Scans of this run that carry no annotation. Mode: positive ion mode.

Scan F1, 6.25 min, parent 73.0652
73.065	999
56.050	576
55.055	262
56.966	234
54.779	113

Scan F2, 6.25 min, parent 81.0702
81.070	999
79.055	598
74.070	57
78.000	52

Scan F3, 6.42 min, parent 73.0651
73.065	999
56.050	846
55.055	380
56.966	76
70.517	72
60.262	72
51.639	60
66.897	60
50.636	56

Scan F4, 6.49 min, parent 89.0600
61.029	999
72.045	560
56.965	179
72.081	111
89.060	42

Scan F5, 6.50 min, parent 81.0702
81.070	999
79.055	646
70.911	46

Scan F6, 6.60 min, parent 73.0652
73.065	999
55.055	519
56.050	495
67.009	56
50.827	52
62.344	51
60.262	50
58.042	50
68.436	49
60.164	46
57.223	44
56.965	44
56.917	38

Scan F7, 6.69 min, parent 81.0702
81.070	999
79.055	689
64.038	35
65.940	35

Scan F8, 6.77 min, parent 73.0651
73.065	999
56.050	704
55.055	264
51.483	101
60.640	91

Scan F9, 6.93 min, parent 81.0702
81.070	999
79.055	694
53.039	56

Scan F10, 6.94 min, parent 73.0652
73.065	999
56.050	821
55.055	394
53.421	57
56.966	55
55.620	52

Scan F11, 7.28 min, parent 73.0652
73.065	999
56.050	755
55.055	183
68.656	81
70.651	77
68.936	76

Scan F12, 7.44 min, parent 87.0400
69.034	999
70.066	620
59.050	359
56.965	221

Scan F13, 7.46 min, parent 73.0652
73.065	999
56.050	859
55.055	162
53.420	103
63.938	85
58.493	83
55.302	79
60.262	74

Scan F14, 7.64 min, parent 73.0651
73.065	999
56.050	748
55.055	262
59.365	93

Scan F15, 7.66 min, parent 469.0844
246.037	999
230.042	293
153.018	123
110.071	77
247.040	41

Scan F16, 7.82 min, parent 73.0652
73.065	999
56.050	928
59.693	108

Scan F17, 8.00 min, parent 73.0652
73.065	999
56.050	745
50.636	101
68.266	89
55.055	87
55.319	60
53.408	55

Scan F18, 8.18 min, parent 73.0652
73.065	999
56.050	619
55.055	141
56.135	75

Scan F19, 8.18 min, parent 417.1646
286.106	999
304.117	317
126.055	285
242.117	277
244.096	197
287.110	124
161.059	72
167.070	53
200.107	48
191.070	42

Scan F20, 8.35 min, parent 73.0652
73.065	999
56.050	538
60.262	81
50.636	77
60.720	74

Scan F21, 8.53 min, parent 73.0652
73.065	999
56.050	622
51.719	126
51.486	122
50.790	119
50.898	115
56.342	115

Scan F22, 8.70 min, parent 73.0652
73.065	999
56.050	414
65.077	173
51.489	168

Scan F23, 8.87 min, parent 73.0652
73.065	999
56.050	977
50.637	205
61.396	199
53.039	195
55.530	166

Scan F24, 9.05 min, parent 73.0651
73.065	999
56.050	561
58.008	108
62.129	107
53.417	102
54.796	100

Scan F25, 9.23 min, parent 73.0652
73.065	999
56.050	771
66.668	145
55.055	138
57.939	118
63.501	116
50.691	106

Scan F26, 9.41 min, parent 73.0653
73.065	999
56.050	974
56.319	233
55.055	221
64.213	200
52.248	192
57.259	182
59.820	171
50.810	170

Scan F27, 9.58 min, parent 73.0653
73.065	999
56.050	528
58.247	184
66.710	175
66.379	159

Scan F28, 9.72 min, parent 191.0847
191.085	999
149.023	725
150.026	183
59.050	81
119.049	45

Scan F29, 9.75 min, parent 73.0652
73.065	999
56.050	660
56.837	119
52.742	113
51.001	105

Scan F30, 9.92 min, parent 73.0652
73.065	999
68.100	411
51.286	344
52.138	339
56.050	311
60.230	303
52.982	275

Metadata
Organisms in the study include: Bacteria, Fungi
Instrument: Q Exactive Plus
Preparation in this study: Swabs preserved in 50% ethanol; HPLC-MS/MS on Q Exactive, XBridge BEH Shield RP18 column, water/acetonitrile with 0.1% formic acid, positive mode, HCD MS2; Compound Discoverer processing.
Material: building material coupon swab
Setting: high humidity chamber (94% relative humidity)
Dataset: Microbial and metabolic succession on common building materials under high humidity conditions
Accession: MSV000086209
